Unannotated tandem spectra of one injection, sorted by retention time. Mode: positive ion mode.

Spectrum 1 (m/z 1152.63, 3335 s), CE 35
| m/z | rel. int. |
|---|---|
| 535.363 | 235 |
| 803.850 | 108 |
| 829.544 | 374 |
| 921.829 | 139 |
| 990.028 | 422 |
| 1006.930 | 223 |
| 1016.934 | 145 |
| 1026.137 | 117 |
| 1052.932 | 999 |
| 1054.750 | 100 |
| 1105.830 | 528 |
| 1125.639 | 184 |
| 1134.264 | 477 |
| 1134.952 | 240 |
| 1135.918 | 297 |

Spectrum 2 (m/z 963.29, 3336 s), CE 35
| m/z | rel. int. |
|---|---|
| 340.224 | 140 |
| 512.426 | 296 |
| 547.914 | 924 |
| 586.998 | 176 |
| 729.577 | 545 |
| 752.362 | 141 |
| 774.550 | 105 |
| 797.137 | 188 |
| 829.532 | 252 |
| 852.955 | 172 |
| 854.546 | 164 |
| 858.470 | 125 |
| 862.824 | 937 |
| 864.417 | 209 |
| 890.866 | 318 |
| 900.478 | 586 |
| 901.455 | 440 |
| 916.515 | 257 |
| 921.236 | 91 |
| 933.727 | 999 |
| 934.415 | 387 |
| 939.356 | 97 |

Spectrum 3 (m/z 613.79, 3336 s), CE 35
| m/z | rel. int. |
|---|---|
| 199.163 | 65 |
| 291.067 | 580 |
| 407.735 | 162 |
| 433.327 | 196 |
| 465.160 | 116 |
| 473.339 | 78 |
| 474.464 | 139 |
| 476.156 | 108 |
| 493.711 | 172 |
| 505.999 | 141 |
| 539.054 | 382 |
| 541.260 | 227 |
| 549.086 | 295 |
| 550.008 | 118 |
| 551.284 | 218 |
| 557.409 | 78 |
| 565.757 | 623 |
| 576.065 | 921 |
| 583.503 | 98 |
| 595.660 | 416 |
| 596.569 | 376 |
| 602.604 | 999 |

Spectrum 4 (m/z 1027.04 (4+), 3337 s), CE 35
| m/z | rel. int. |
|---|---|
| 896.983 | 76 |
| 997.983 | 154 |
| 1065.118 | 191 |
| 1165.457 | 134 |
| 1249.773 | 95 |
| 1798.709 | 88 |
| 1849.007 | 92 |
| 1901.013 | 96 |
| 1903.913 | 307 |
| 1917.617 | 83 |
| 1923.052 | 113 |
| 1932.754 | 226 |
| 1937.171 | 922 |
| 1946.169 | 133 |
| 1946.918 | 999 |
| 1948.709 | 442 |
| 1974.527 | 117 |
| 1975.898 | 142 |
| 1980.212 | 95 |
| 1987.055 | 137 |
| 1993.395 | 145 |
| 1995.347 | 304 |

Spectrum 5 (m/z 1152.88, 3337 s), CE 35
| m/z | rel. int. |
|---|---|
| 512.234 | 169 |
| 513.481 | 497 |
| 905.549 | 819 |
| 920.835 | 560 |
| 921.573 | 691 |
| 998.753 | 145 |
| 1018.034 | 387 |
| 1035.883 | 573 |
| 1052.880 | 395 |
| 1054.096 | 263 |
| 1060.798 | 306 |
| 1113.363 | 534 |
| 1119.281 | 250 |
| 1123.763 | 146 |
| 1135.320 | 999 |

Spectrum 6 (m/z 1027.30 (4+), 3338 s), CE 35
| m/z | rel. int. |
|---|---|
| 921.654 | 40 |
| 934.349 | 37 |
| 958.575 | 50 |
| 983.630 | 69 |
| 1058.521 | 26 |
| 1268.879 | 42 |
| 1754.762 | 39 |
| 1877.479 | 26 |
| 1890.351 | 43 |
| 1901.281 | 28 |
| 1923.190 | 25 |
| 1943.397 | 171 |
| 1952.353 | 999 |
| 1957.261 | 25 |
| 1959.542 | 32 |
| 1964.426 | 55 |
| 1969.487 | 66 |
| 1970.605 | 53 |
| 1975.890 | 232 |
| 1981.767 | 66 |
| 1990.398 | 88 |
| 1997.376 | 410 |

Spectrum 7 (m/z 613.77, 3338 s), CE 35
| m/z | rel. int. |
|---|---|
| 168.009 | 226 |
| 269.095 | 309 |
| 273.027 | 195 |
| 443.375 | 999 |
| 541.103 | 519 |
| 548.725 | 345 |
| 597.924 | 479 |

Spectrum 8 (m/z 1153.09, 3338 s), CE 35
| m/z | rel. int. |
|---|---|
| 730.507 | 191 |
| 879.714 | 124 |
| 905.594 | 243 |
| 991.091 | 245 |
| 1007.477 | 119 |
| 1035.732 | 699 |
| 1037.617 | 254 |
| 1053.656 | 467 |
| 1118.917 | 207 |
| 1124.838 | 95 |
| 1126.247 | 999 |
| 1135.883 | 95 |

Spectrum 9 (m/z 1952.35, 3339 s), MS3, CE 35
| m/z | rel. int. |
|---|---|
| 1782.030 | 54 |
| 1790.093 | 36 |
| 1813.137 | 29 |
| 1829.841 | 27 |
| 1840.065 | 24 |
| 1870.511 | 27 |
| 1879.963 | 23 |
| 1880.600 | 27 |
| 1885.080 | 61 |
| 1892.664 | 32 |
| 1911.851 | 46 |
| 1916.526 | 999 |
| 1919.822 | 41 |
| 1921.641 | 164 |
| 1923.474 | 79 |
| 1925.496 | 59 |
| 1928.767 | 661 |
| 1934.719 | 129 |
| 1937.439 | 80 |
| 1939.035 | 25 |
| 1942.206 | 153 |
| 1950.055 | 63 |

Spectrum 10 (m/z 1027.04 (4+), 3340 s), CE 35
| m/z | rel. int. |
|---|---|
| 781.447 | 149 |
| 793.333 | 163 |
| 995.498 | 121 |
| 1014.444 | 328 |
| 1106.918 | 236 |
| 1186.146 | 137 |
| 1312.693 | 160 |
| 1789.292 | 160 |
| 1798.698 | 135 |
| 1829.896 | 262 |
| 1892.009 | 460 |
| 1908.870 | 188 |
| 1919.725 | 691 |
| 1958.590 | 999 |
| 1964.448 | 206 |
| 1969.754 | 532 |
| 1973.189 | 815 |
| 1976.635 | 115 |
| 1983.043 | 145 |
| 1992.259 | 171 |
| 1994.196 | 147 |
| 1999.516 | 114 |

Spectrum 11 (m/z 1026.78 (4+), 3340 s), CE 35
| m/z | rel. int. |
|---|---|
| 867.424 | 124 |
| 1213.894 | 143 |
| 1632.098 | 128 |
| 1778.311 | 178 |
| 1862.059 | 155 |
| 1915.202 | 220 |
| 1935.764 | 325 |
| 1940.995 | 169 |
| 1953.115 | 196 |
| 1961.069 | 135 |
| 1962.475 | 128 |
| 1968.889 | 727 |
| 1975.753 | 999 |
| 1977.184 | 160 |
| 1983.214 | 120 |
| 1985.143 | 239 |
| 1986.723 | 209 |
| 1987.800 | 215 |
| 1991.818 | 408 |
| 1994.204 | 542 |
| 1995.334 | 321 |
| 1997.508 | 188 |

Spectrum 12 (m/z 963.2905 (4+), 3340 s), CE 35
| m/z | rel. int. |
|---|---|
| 862.766 | 244 |
| 867.431 | 249 |
| 900.443 | 857 |
| 933.954 | 999 |
| 1037.027 | 379 |
| 1073.162 | 153 |
| 1133.597 | 174 |
| 1137.137 | 741 |
| 1151.637 | 233 |
| 1195.166 | 272 |
| 1203.881 | 168 |
| 1207.483 | 857 |
| 1349.844 | 185 |
| 1378.194 | 205 |
| 1917.046 | 213 |
| 1929.251 | 358 |
| 1935.210 | 277 |
| 1948.275 | 266 |
| 1954.798 | 576 |
| 1966.865 | 175 |
| 1981.472 | 294 |
| 1986.198 | 784 |

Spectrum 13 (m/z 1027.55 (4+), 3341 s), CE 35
| m/z | rel. int. |
|---|---|
| 506.487 | 189 |
| 647.701 | 180 |
| 925.511 | 311 |
| 989.637 | 558 |
| 1007.561 | 227 |
| 1156.597 | 167 |
| 1185.045 | 180 |
| 1232.063 | 177 |
| 1824.541 | 562 |
| 1835.123 | 166 |
| 1846.073 | 195 |
| 1915.576 | 278 |
| 1921.578 | 999 |
| 1922.374 | 284 |
| 1923.466 | 334 |
| 1952.927 | 229 |
| 1960.571 | 203 |
| 1963.165 | 768 |
| 1966.994 | 298 |
| 1984.489 | 402 |
| 1990.141 | 637 |
| 1997.477 | 281 |

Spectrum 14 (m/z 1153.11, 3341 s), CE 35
| m/z | rel. int. |
|---|---|
| 683.624 | 33 |
| 763.446 | 53 |
| 845.327 | 215 |
| 876.952 | 260 |
| 899.655 | 134 |
| 944.111 | 341 |
| 1036.851 | 57 |
| 1053.740 | 375 |
| 1092.804 | 64 |
| 1105.655 | 999 |
| 1106.979 | 54 |
| 1117.934 | 120 |
| 1118.753 | 214 |
| 1126.230 | 380 |
| 1135.147 | 172 |
| 1136.220 | 97 |
| 1136.936 | 90 |

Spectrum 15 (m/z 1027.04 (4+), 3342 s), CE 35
| m/z | rel. int. |
|---|---|
| 360.656 | 34 |
| 954.070 | 77 |
| 1048.346 | 78 |
| 1222.240 | 31 |
| 1521.279 | 33 |
| 1843.121 | 31 |
| 1900.864 | 78 |
| 1925.314 | 43 |
| 1933.947 | 50 |
| 1934.994 | 57 |
| 1949.994 | 32 |
| 1952.604 | 166 |
| 1963.596 | 141 |
| 1966.128 | 67 |
| 1967.883 | 84 |
| 1974.584 | 203 |
| 1978.499 | 75 |
| 1987.163 | 999 |
| 1990.132 | 197 |
| 1994.065 | 389 |
| 1995.908 | 217 |
| 1997.625 | 31 |

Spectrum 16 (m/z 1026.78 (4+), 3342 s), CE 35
| m/z | rel. int. |
|---|---|
| 938.826 | 96 |
| 993.024 | 216 |
| 1132.752 | 167 |
| 1820.926 | 130 |
| 1832.558 | 131 |
| 1938.691 | 155 |
| 1940.368 | 349 |
| 1941.592 | 96 |
| 1964.632 | 92 |
| 1966.448 | 315 |
| 1969.455 | 120 |
| 1971.259 | 923 |
| 1972.445 | 102 |
| 1974.092 | 238 |
| 1976.440 | 159 |
| 1979.196 | 489 |
| 1980.720 | 346 |
| 1988.239 | 146 |
| 1990.278 | 232 |
| 1993.521 | 358 |
| 1996.292 | 999 |
| 1999.599 | 93 |

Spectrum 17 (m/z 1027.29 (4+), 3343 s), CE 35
| m/z | rel. int. |
|---|---|
| 885.247 | 343 |
| 960.303 | 229 |
| 989.731 | 170 |
| 1008.017 | 236 |
| 1008.650 | 221 |
| 1057.248 | 148 |
| 1219.208 | 148 |
| 1873.952 | 161 |
| 1901.136 | 256 |
| 1928.694 | 264 |
| 1932.460 | 623 |
| 1938.684 | 195 |
| 1954.155 | 146 |
| 1955.403 | 134 |
| 1956.145 | 436 |
| 1965.384 | 280 |
| 1969.900 | 936 |
| 1986.060 | 138 |
| 1992.943 | 140 |
| 1993.563 | 259 |
| 1996.713 | 871 |
| 1997.514 | 999 |

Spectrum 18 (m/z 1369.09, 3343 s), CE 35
| m/z | rel. int. |
|---|---|
| 1300.558 | 999 |

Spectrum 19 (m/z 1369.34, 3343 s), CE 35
| m/z | rel. int. |
|---|---|
| 524.271 | 999 |

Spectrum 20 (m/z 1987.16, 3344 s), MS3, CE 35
| m/z | rel. int. |
|---|---|
| 1769.880 | 91 |
| 1799.459 | 67 |
| 1871.861 | 98 |
| 1877.090 | 113 |
| 1907.281 | 69 |
| 1909.179 | 334 |
| 1912.212 | 56 |
| 1919.198 | 301 |
| 1929.113 | 205 |
| 1933.364 | 94 |
| 1937.132 | 72 |
| 1946.706 | 486 |
| 1958.275 | 176 |
| 1962.687 | 114 |
| 1964.439 | 999 |
| 1967.395 | 297 |
| 1972.494 | 271 |
| 1973.368 | 733 |
| 1977.555 | 212 |
| 1978.771 | 457 |
| 1979.971 | 72 |
| 1984.804 | 131 |

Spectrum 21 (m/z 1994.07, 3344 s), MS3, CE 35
| m/z | rel. int. |
|---|---|
| 1943.402 | 61 |
| 1957.896 | 29 |
| 1969.984 | 177 |
| 1971.093 | 999 |
| 1974.737 | 130 |
| 1984.495 | 81 |
| 1988.073 | 54 |
| 1990.296 | 169 |
| 1991.911 | 46 |

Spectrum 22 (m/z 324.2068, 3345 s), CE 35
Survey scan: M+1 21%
| m/z | rel. int. |
|---|---|
| 212.143 | 26 |
| 268.142 | 999 |

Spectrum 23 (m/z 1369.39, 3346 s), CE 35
| m/z | rel. int. |
|---|---|
| 509.510 | 355 |
| 771.159 | 337 |
| 773.960 | 404 |
| 941.371 | 999 |
| 1134.146 | 466 |
| 1327.103 | 344 |

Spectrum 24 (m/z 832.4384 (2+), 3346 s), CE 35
| m/z | rel. int. |
|---|---|
| 355.166 | 37 |
| 508.174 | 346 |
| 578.165 | 33 |
| 607.291 | 610 |
| 608.151 | 37 |
| 609.237 | 39 |
| 647.872 | 34 |
| 697.280 | 50 |
| 757.898 | 267 |
| 890.162 | 62 |
| 908.710 | 69 |
| 930.627 | 38 |
| 1007.415 | 86 |
| 1057.645 | 999 |
| 1058.637 | 86 |
| 1078.702 | 175 |
| 1110.111 | 33 |
| 1156.529 | 63 |
| 1157.537 | 35 |
| 1189.729 | 55 |
| 1255.636 | 42 |
| 1415.987 | 54 |

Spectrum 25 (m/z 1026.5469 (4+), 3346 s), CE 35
| m/z | rel. int. |
|---|---|
| 956.114 | 101 |
| 982.764 | 236 |
| 1061.798 | 103 |
| 1884.361 | 271 |
| 1894.305 | 170 |
| 1905.800 | 225 |
| 1910.309 | 999 |
| 1926.589 | 75 |
| 1930.259 | 117 |
| 1936.134 | 80 |
| 1944.863 | 120 |
| 1947.615 | 225 |
| 1958.242 | 366 |
| 1961.862 | 581 |
| 1964.791 | 140 |
| 1976.242 | 634 |
| 1982.389 | 144 |
| 1983.876 | 251 |
| 1988.864 | 81 |
| 1996.284 | 203 |
| 1997.167 | 854 |
| 1999.521 | 150 |

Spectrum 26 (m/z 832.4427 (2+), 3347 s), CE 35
| m/z | rel. int. |
|---|---|
| 508.458 | 181 |
| 522.748 | 151 |
| 524.344 | 393 |
| 550.279 | 130 |
| 553.149 | 132 |
| 607.169 | 357 |
| 664.802 | 99 |
| 681.817 | 89 |
| 726.524 | 106 |
| 749.241 | 337 |
| 780.228 | 271 |
| 823.464 | 145 |
| 853.228 | 113 |
| 908.398 | 179 |
| 926.231 | 79 |
| 971.775 | 368 |
| 990.454 | 277 |
| 991.219 | 277 |
| 1057.561 | 999 |
| 1078.754 | 131 |
| 1189.531 | 87 |
| 1459.270 | 114 |

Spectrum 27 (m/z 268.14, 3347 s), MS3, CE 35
| m/z | rel. int. |
|---|---|
| 212.046 | 999 |
| 252.257 | 79 |

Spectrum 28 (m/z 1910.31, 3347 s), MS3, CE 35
| m/z | rel. int. |
|---|---|
| 1003.614 | 61 |
| 1711.741 | 55 |
| 1738.785 | 37 |
| 1767.919 | 267 |
| 1806.968 | 70 |
| 1810.260 | 51 |
| 1819.976 | 49 |
| 1822.998 | 172 |
| 1844.615 | 115 |
| 1845.543 | 55 |
| 1862.377 | 999 |
| 1863.688 | 172 |
| 1872.726 | 51 |
| 1874.474 | 41 |
| 1881.296 | 92 |
| 1891.125 | 277 |
| 1892.349 | 46 |
| 1905.909 | 41 |
| 1908.129 | 144 |

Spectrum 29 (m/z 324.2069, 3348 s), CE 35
| m/z | rel. int. |
|---|---|
| 212.061 | 24 |
| 268.154 | 999 |

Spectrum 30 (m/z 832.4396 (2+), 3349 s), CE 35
| m/z | rel. int. |
|---|---|
| 281.356 | 34 |
| 404.826 | 48 |
| 579.410 | 39 |
| 583.100 | 92 |
| 585.747 | 52 |
| 607.463 | 287 |
| 696.122 | 63 |
| 738.947 | 134 |
| 758.776 | 44 |
| 777.699 | 53 |
| 813.107 | 83 |
| 814.500 | 454 |
| 816.057 | 104 |
| 908.951 | 112 |
| 1057.523 | 999 |
| 1058.129 | 27 |
| 1078.449 | 261 |
| 1117.536 | 155 |
| 1144.635 | 171 |
| 1255.609 | 44 |
| 1393.154 | 44 |
| 1597.204 | 73 |

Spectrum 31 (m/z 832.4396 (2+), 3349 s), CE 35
| m/z | rel. int. |
|---|---|
| 381.292 | 49 |
| 475.188 | 94 |
| 508.267 | 153 |
| 583.537 | 38 |
| 607.319 | 999 |
| 608.587 | 57 |
| 665.916 | 101 |
| 757.792 | 279 |
| 761.650 | 44 |
| 908.464 | 254 |
| 948.458 | 43 |
| 994.947 | 83 |
| 1007.344 | 47 |
| 1024.759 | 43 |
| 1040.754 | 51 |
| 1057.544 | 894 |
| 1058.641 | 63 |
| 1078.990 | 75 |
| 1136.745 | 51 |
| 1156.593 | 81 |
| 1189.441 | 93 |
| 1439.510 | 33 |

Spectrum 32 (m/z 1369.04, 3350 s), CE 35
| m/z | rel. int. |
|---|---|
| 533.232 | 999 |
| 1221.533 | 864 |

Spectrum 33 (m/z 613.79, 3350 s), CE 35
| m/z | rel. int. |
|---|---|
| 226.914 | 81 |
| 261.052 | 71 |
| 327.225 | 93 |
| 339.315 | 128 |
| 434.336 | 78 |
| 484.593 | 125 |
| 491.553 | 114 |
| 557.614 | 169 |
| 566.878 | 133 |
| 572.327 | 574 |
| 573.652 | 610 |
| 577.629 | 180 |
| 581.428 | 312 |
| 585.989 | 69 |
| 590.693 | 80 |
| 592.120 | 999 |
| 595.362 | 402 |
| 596.151 | 137 |
| 596.786 | 102 |

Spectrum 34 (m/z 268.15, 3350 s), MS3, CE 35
| m/z | rel. int. |
|---|---|
| 212.078 | 999 |
| 252.142 | 66 |

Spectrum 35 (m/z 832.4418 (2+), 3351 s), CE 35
| m/z | rel. int. |
|---|---|
| 475.276 | 59 |
| 508.257 | 144 |
| 509.399 | 30 |
| 583.517 | 49 |
| 603.562 | 106 |
| 607.244 | 999 |
| 688.206 | 23 |
| 716.379 | 23 |
| 744.546 | 37 |
| 749.052 | 47 |
| 757.923 | 161 |
| 761.082 | 33 |
| 796.398 | 27 |
| 908.524 | 54 |
| 1031.290 | 84 |
| 1057.671 | 900 |
| 1058.670 | 195 |
| 1061.422 | 95 |
| 1078.723 | 121 |
| 1079.443 | 42 |
| 1134.801 | 37 |
| 1156.435 | 123 |

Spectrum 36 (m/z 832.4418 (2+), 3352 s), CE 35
| m/z | rel. int. |
|---|---|
| 355.243 | 77 |
| 382.492 | 120 |
| 422.992 | 115 |
| 455.152 | 88 |
| 508.409 | 214 |
| 562.305 | 217 |
| 607.395 | 356 |
| 670.345 | 185 |
| 714.719 | 100 |
| 720.257 | 86 |
| 759.053 | 108 |
| 790.822 | 294 |
| 814.312 | 112 |
| 815.589 | 137 |
| 838.029 | 98 |
| 908.677 | 245 |
| 942.757 | 74 |
| 1016.708 | 100 |
| 1057.592 | 999 |
| 1078.240 | 165 |
| 1122.361 | 101 |
| 1189.632 | 245 |

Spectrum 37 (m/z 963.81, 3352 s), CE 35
| m/z | rel. int. |
|---|---|
| 461.459 | 73 |
| 547.825 | 63 |
| 548.976 | 55 |
| 625.217 | 68 |
| 742.558 | 67 |
| 797.575 | 256 |
| 800.724 | 75 |
| 834.545 | 79 |
| 841.555 | 137 |
| 846.701 | 77 |
| 853.515 | 60 |
| 875.659 | 88 |
| 886.463 | 70 |
| 894.881 | 97 |
| 898.821 | 168 |
| 900.332 | 510 |
| 900.951 | 68 |
| 905.515 | 54 |
| 906.150 | 169 |
| 919.634 | 205 |
| 934.176 | 999 |
| 941.549 | 245 |

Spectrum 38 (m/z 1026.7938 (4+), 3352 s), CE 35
| m/z | rel. int. |
|---|---|
| 744.136 | 65 |
| 854.322 | 33 |
| 928.193 | 48 |
| 1053.053 | 52 |
| 1257.861 | 50 |
| 1299.831 | 33 |
| 1851.893 | 228 |
| 1865.990 | 65 |
| 1942.745 | 197 |
| 1944.784 | 175 |
| 1951.155 | 65 |
| 1952.430 | 30 |
| 1961.226 | 203 |
| 1964.682 | 45 |
| 1967.978 | 218 |
| 1972.001 | 422 |
| 1988.908 | 908 |
| 1990.730 | 54 |
| 1991.809 | 582 |
| 1992.853 | 112 |
| 1996.485 | 33 |
| 1998.536 | 999 |

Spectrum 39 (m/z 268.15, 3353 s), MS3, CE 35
| m/z | rel. int. |
|---|---|
| 184.071 | 21 |
| 212.031 | 999 |
| 252.256 | 72 |

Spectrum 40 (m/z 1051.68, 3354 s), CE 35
| m/z | rel. int. |
|---|---|
| 739.062 | 933 |
| 948.458 | 999 |
| 1034.643 | 332 |

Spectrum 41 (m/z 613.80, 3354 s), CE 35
| m/z | rel. int. |
|---|---|
| 251.185 | 240 |
| 299.334 | 320 |
| 397.258 | 576 |
| 409.425 | 207 |
| 417.709 | 308 |
| 431.833 | 129 |
| 435.105 | 120 |
| 443.482 | 207 |
| 448.895 | 170 |
| 474.914 | 378 |
| 486.045 | 120 |
| 525.712 | 267 |
| 539.422 | 120 |
| 549.442 | 114 |
| 552.021 | 101 |
| 567.598 | 285 |
| 572.035 | 405 |
| 583.323 | 101 |
| 590.930 | 672 |
| 593.048 | 742 |
| 595.273 | 999 |
| 597.118 | 318 |

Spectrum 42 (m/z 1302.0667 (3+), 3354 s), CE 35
| m/z | rel. int. |
|---|---|
| 827.502 | 71 |
| 926.618 | 35 |
| 1156.060 | 32 |
| 1248.325 | 49 |
| 1481.059 | 56 |
| 1660.557 | 40 |
| 1849.078 | 36 |
| 1856.324 | 50 |
| 1869.121 | 42 |
| 1881.458 | 176 |
| 1893.922 | 105 |
| 1895.784 | 82 |
| 1898.338 | 567 |
| 1904.462 | 51 |
| 1938.021 | 621 |
| 1972.706 | 120 |
| 1977.312 | 95 |
| 1985.302 | 33 |
| 1986.969 | 74 |
| 1990.225 | 139 |
| 1992.289 | 30 |
| 1997.914 | 999 |

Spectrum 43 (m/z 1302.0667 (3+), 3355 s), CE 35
| m/z | rel. int. |
|---|---|
| 1202.568 | 74 |
| 1453.016 | 162 |
| 1757.710 | 144 |
| 1861.231 | 155 |
| 1872.041 | 78 |
| 1889.071 | 84 |
| 1907.352 | 355 |
| 1920.318 | 343 |
| 1954.363 | 326 |
| 1967.673 | 249 |
| 1968.290 | 246 |
| 1971.414 | 174 |
| 1977.645 | 554 |
| 1980.840 | 101 |
| 1982.466 | 550 |
| 1985.067 | 246 |
| 1987.747 | 164 |
| 1989.114 | 144 |
| 1990.504 | 284 |
| 1994.686 | 999 |
| 1995.922 | 528 |
| 1997.751 | 282 |

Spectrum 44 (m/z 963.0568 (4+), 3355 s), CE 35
| m/z | rel. int. |
|---|---|
| 548.070 | 177 |
| 898.925 | 156 |
| 900.473 | 496 |
| 919.751 | 133 |
| 934.105 | 655 |
| 939.417 | 186 |
| 1037.092 | 365 |
| 1056.359 | 138 |
| 1094.737 | 147 |
| 1137.326 | 283 |
| 1151.935 | 141 |
| 1195.429 | 308 |
| 1196.216 | 159 |
| 1207.214 | 999 |
| 1207.825 | 494 |
| 1349.911 | 186 |
| 1919.704 | 129 |
| 1961.684 | 670 |
| 1971.781 | 216 |
| 1976.138 | 152 |
| 1983.242 | 145 |
| 1996.457 | 210 |

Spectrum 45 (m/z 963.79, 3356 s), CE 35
| m/z | rel. int. |
|---|---|
| 489.655 | 75 |
| 504.022 | 90 |
| 546.234 | 60 |
| 633.178 | 60 |
| 731.036 | 56 |
| 742.507 | 125 |
| 797.950 | 69 |
| 853.249 | 73 |
| 866.085 | 87 |
| 890.951 | 126 |
| 898.324 | 62 |
| 898.925 | 144 |
| 900.465 | 385 |
| 901.113 | 74 |
| 905.974 | 284 |
| 910.966 | 98 |
| 919.207 | 471 |
| 922.018 | 76 |
| 926.954 | 134 |
| 934.071 | 999 |
| 935.121 | 131 |
| 945.098 | 251 |

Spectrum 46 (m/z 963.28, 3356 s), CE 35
| m/z | rel. int. |
|---|---|
| 489.775 | 94 |
| 576.300 | 225 |
| 578.913 | 76 |
| 625.416 | 78 |
| 640.596 | 113 |
| 742.236 | 122 |
| 761.821 | 124 |
| 852.757 | 181 |
| 858.952 | 268 |
| 862.867 | 96 |
| 890.754 | 115 |
| 898.628 | 259 |
| 900.132 | 753 |
| 900.866 | 360 |
| 905.893 | 291 |
| 919.302 | 999 |
| 922.915 | 151 |
| 926.804 | 170 |
| 933.987 | 942 |
| 934.719 | 67 |
| 935.656 | 114 |
| 937.712 | 136 |

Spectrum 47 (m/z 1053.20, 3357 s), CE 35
| m/z | rel. int. |
|---|---|
| 491.087 | 47 |
| 498.176 | 112 |
| 626.937 | 53 |
| 638.575 | 116 |
| 735.412 | 999 |
| 806.432 | 353 |
| 807.444 | 50 |
| 816.466 | 91 |
| 828.514 | 164 |
| 887.590 | 464 |
| 890.449 | 30 |
| 905.558 | 107 |
| 987.461 | 59 |
| 1034.048 | 150 |
| 1034.755 | 75 |

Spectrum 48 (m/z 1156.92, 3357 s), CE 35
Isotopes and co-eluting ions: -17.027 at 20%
| m/z | rel. int. |
|---|---|
| 395.489 | 178 |
| 461.366 | 982 |
| 601.850 | 558 |
| 680.804 | 704 |
| 715.712 | 965 |
| 742.557 | 278 |
| 805.298 | 606 |
| 836.689 | 163 |
| 841.896 | 212 |
| 1009.411 | 999 |
| 1094.622 | 510 |
| 1101.613 | 468 |

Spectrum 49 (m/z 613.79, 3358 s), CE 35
| m/z | rel. int. |
|---|---|
| 276.050 | 316 |
| 297.016 | 385 |
| 355.178 | 204 |
| 367.308 | 449 |
| 379.221 | 285 |
| 393.116 | 136 |
| 415.286 | 207 |
| 423.448 | 173 |
| 432.869 | 135 |
| 481.726 | 220 |
| 526.472 | 186 |
| 564.408 | 130 |
| 565.920 | 218 |
| 567.219 | 480 |
| 571.202 | 240 |
| 576.608 | 382 |
| 577.563 | 890 |
| 578.659 | 141 |
| 585.866 | 538 |
| 595.109 | 999 |
| 596.268 | 720 |
| 612.153 | 212 |

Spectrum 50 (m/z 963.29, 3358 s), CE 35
| m/z | rel. int. |
|---|---|
| 548.193 | 141 |
| 632.981 | 216 |
| 633.753 | 163 |
| 639.497 | 107 |
| 750.101 | 196 |
| 774.563 | 60 |
| 781.385 | 134 |
| 787.873 | 79 |
| 863.804 | 88 |
| 891.512 | 315 |
| 898.525 | 291 |
| 900.740 | 90 |
| 902.997 | 319 |
| 905.739 | 211 |
| 919.324 | 776 |
| 921.922 | 384 |
| 929.561 | 70 |
| 933.798 | 999 |
| 935.327 | 121 |
| 936.237 | 620 |
| 945.607 | 100 |
| 954.303 | 65 |

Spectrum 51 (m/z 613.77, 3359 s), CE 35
| m/z | rel. int. |
|---|---|
| 237.154 | 158 |
| 357.243 | 144 |
| 369.209 | 281 |
| 532.804 | 207 |
| 533.557 | 212 |
| 536.251 | 188 |
| 568.059 | 162 |
| 581.602 | 234 |
| 584.364 | 535 |
| 593.333 | 134 |
| 595.304 | 999 |

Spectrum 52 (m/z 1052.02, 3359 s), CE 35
| m/z | rel. int. |
|---|---|
| 324.100 | 77 |
| 662.136 | 274 |
| 742.548 | 98 |
| 787.531 | 97 |
| 793.588 | 176 |
| 900.962 | 94 |
| 964.879 | 566 |
| 965.812 | 174 |
| 970.919 | 235 |
| 977.535 | 199 |
| 1008.395 | 344 |
| 1017.348 | 246 |
| 1018.077 | 153 |
| 1018.688 | 141 |
| 1020.374 | 360 |
| 1021.669 | 999 |
| 1022.354 | 210 |
| 1034.747 | 54 |
| 1037.110 | 532 |

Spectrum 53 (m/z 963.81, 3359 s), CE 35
| m/z | rel. int. |
|---|---|
| 568.374 | 69 |
| 731.368 | 84 |
| 742.554 | 95 |
| 797.721 | 82 |
| 841.741 | 76 |
| 853.493 | 186 |
| 863.349 | 240 |
| 867.332 | 73 |
| 894.900 | 86 |
| 899.561 | 222 |
| 900.604 | 266 |
| 901.511 | 144 |
| 905.672 | 343 |
| 919.426 | 740 |
| 921.540 | 130 |
| 922.781 | 152 |
| 926.904 | 107 |
| 930.177 | 150 |
| 934.078 | 999 |
| 936.466 | 361 |
| 941.523 | 93 |
| 947.034 | 249 |

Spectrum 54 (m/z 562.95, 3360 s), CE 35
| m/z | rel. int. |
|---|---|
| 183.114 | 290 |
| 243.023 | 418 |
| 253.167 | 399 |
| 302.268 | 144 |
| 317.758 | 511 |
| 335.863 | 293 |
| 338.106 | 187 |
| 349.422 | 352 |
| 371.991 | 193 |
| 400.895 | 96 |
| 465.816 | 463 |
| 469.073 | 583 |
| 476.403 | 181 |
| 481.385 | 263 |
| 483.526 | 105 |
| 504.271 | 516 |
| 516.768 | 175 |
| 527.154 | 505 |
| 534.785 | 355 |
| 544.181 | 999 |
| 545.115 | 732 |
| 553.988 | 713 |

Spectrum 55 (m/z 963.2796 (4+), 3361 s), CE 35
| m/z | rel. int. |
|---|---|
| 900.408 | 241 |
| 913.677 | 75 |
| 919.337 | 119 |
| 933.911 | 521 |
| 943.348 | 95 |
| 985.138 | 149 |
| 1060.151 | 249 |
| 1137.117 | 335 |
| 1137.803 | 121 |
| 1161.683 | 120 |
| 1195.367 | 119 |
| 1207.307 | 999 |
| 1244.446 | 100 |
| 1787.793 | 78 |
| 1909.418 | 273 |
| 1939.010 | 92 |
| 1954.503 | 130 |
| 1960.364 | 92 |
| 1969.415 | 78 |
| 1979.039 | 82 |
| 1985.983 | 156 |
| 1991.493 | 183 |

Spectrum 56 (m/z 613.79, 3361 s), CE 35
| m/z | rel. int. |
|---|---|
| 216.222 | 259 |
| 251.164 | 232 |
| 364.377 | 121 |
| 373.180 | 142 |
| 409.179 | 93 |
| 433.178 | 570 |
| 477.705 | 376 |
| 492.815 | 150 |
| 529.256 | 286 |
| 535.766 | 301 |
| 539.521 | 222 |
| 541.069 | 113 |
| 567.764 | 400 |
| 577.060 | 175 |
| 585.471 | 507 |
| 595.352 | 999 |

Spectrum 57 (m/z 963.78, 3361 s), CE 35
| m/z | rel. int. |
|---|---|
| 547.952 | 72 |
| 633.514 | 58 |
| 655.528 | 54 |
| 686.368 | 49 |
| 730.896 | 45 |
| 742.646 | 60 |
| 781.778 | 63 |
| 797.190 | 64 |
| 830.110 | 67 |
| 836.369 | 61 |
| 867.474 | 82 |
| 870.788 | 45 |
| 875.876 | 57 |
| 877.529 | 113 |
| 895.740 | 51 |
| 900.240 | 287 |
| 900.858 | 205 |
| 905.955 | 238 |
| 919.086 | 148 |
| 926.750 | 113 |
| 934.069 | 999 |
| 935.071 | 117 |

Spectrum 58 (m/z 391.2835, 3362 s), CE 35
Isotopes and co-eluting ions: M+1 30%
| m/z | rel. int. |
|---|---|
| 148.842 | 999 |
| 150.130 | 626 |
| 213.151 | 310 |
| 225.162 | 60 |
| 261.059 | 652 |
| 262.026 | 85 |
| 279.063 | 379 |
| 279.962 | 659 |
| 289.259 | 126 |
| 305.335 | 73 |
| 325.388 | 85 |
| 332.322 | 100 |
| 333.288 | 71 |
| 339.172 | 116 |
| 343.149 | 521 |
| 346.420 | 64 |
| 347.280 | 332 |
| 360.899 | 98 |
| 373.699 | 220 |
| 374.403 | 447 |
| 375.240 | 128 |
| 382.794 | 725 |

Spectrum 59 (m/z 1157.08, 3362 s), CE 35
| m/z | rel. int. |
|---|---|
| 491.544 | 38 |
| 618.562 | 41 |
| 624.568 | 59 |
| 682.343 | 38 |
| 702.338 | 109 |
| 899.035 | 77 |
| 942.279 | 374 |
| 947.310 | 406 |
| 983.570 | 144 |
| 989.305 | 81 |
| 992.870 | 233 |
| 1008.020 | 125 |
| 1029.395 | 101 |
| 1035.541 | 90 |
| 1057.640 | 64 |
| 1095.023 | 208 |
| 1113.453 | 731 |
| 1128.662 | 709 |
| 1129.878 | 75 |
| 1134.457 | 999 |
| 1135.248 | 123 |
| 1136.943 | 234 |

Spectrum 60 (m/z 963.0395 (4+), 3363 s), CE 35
| m/z | rel. int. |
|---|---|
| 862.967 | 67 |
| 900.178 | 167 |
| 905.796 | 130 |
| 919.370 | 227 |
| 934.079 | 523 |
| 937.279 | 65 |
| 940.709 | 104 |
| 984.842 | 66 |
| 1037.040 | 193 |
| 1137.455 | 92 |
| 1207.259 | 343 |
| 1349.888 | 92 |
| 1378.603 | 175 |
| 1924.359 | 80 |
| 1956.704 | 460 |
| 1960.207 | 202 |
| 1964.122 | 796 |
| 1967.582 | 103 |
| 1976.786 | 78 |
| 1990.177 | 361 |
| 1992.146 | 999 |
| 1995.414 | 188 |

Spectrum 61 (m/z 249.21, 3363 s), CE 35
| m/z | rel. int. |
|---|---|
| 100.926 | 36 |
| 114.860 | 325 |
| 116.919 | 82 |
| 159.030 | 34 |
| 172.944 | 999 |
| 174.793 | 98 |
| 188.898 | 29 |
| 193.194 | 29 |
| 203.236 | 37 |
| 221.252 | 40 |
| 230.970 | 139 |
| 232.071 | 47 |

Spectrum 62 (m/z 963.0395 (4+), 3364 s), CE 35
| m/z | rel. int. |
|---|---|
| 900.530 | 487 |
| 920.086 | 273 |
| 934.275 | 999 |
| 948.830 | 322 |
| 985.345 | 195 |
| 1037.186 | 389 |
| 1137.436 | 583 |
| 1207.472 | 746 |
| 1208.197 | 220 |
| 1772.741 | 199 |
| 1907.302 | 200 |
| 1923.913 | 623 |
| 1932.323 | 264 |
| 1941.811 | 194 |
| 1949.847 | 258 |
| 1965.869 | 854 |
| 1971.352 | 342 |
| 1977.341 | 250 |
| 1981.265 | 866 |
| 1985.636 | 629 |
| 1989.799 | 358 |
| 1995.133 | 466 |

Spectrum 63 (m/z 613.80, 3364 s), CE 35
| m/z | rel. int. |
|---|---|
| 311.050 | 593 |
| 341.396 | 220 |
| 357.271 | 157 |
| 383.155 | 339 |
| 425.238 | 72 |
| 455.033 | 215 |
| 470.216 | 67 |
| 499.524 | 148 |
| 511.425 | 294 |
| 526.285 | 273 |
| 547.751 | 483 |
| 550.947 | 336 |
| 563.211 | 494 |
| 567.612 | 192 |
| 572.731 | 548 |
| 574.869 | 105 |
| 578.338 | 798 |
| 581.327 | 126 |
| 595.162 | 999 |
| 596.355 | 134 |
| 597.609 | 163 |
| 604.370 | 163 |

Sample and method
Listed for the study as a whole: food metagenome, blank sample
Acquired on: LTQ-FT (Thermo Fisher Scientific)
Sample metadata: organism: food metagenome; food: Yogurt
Title: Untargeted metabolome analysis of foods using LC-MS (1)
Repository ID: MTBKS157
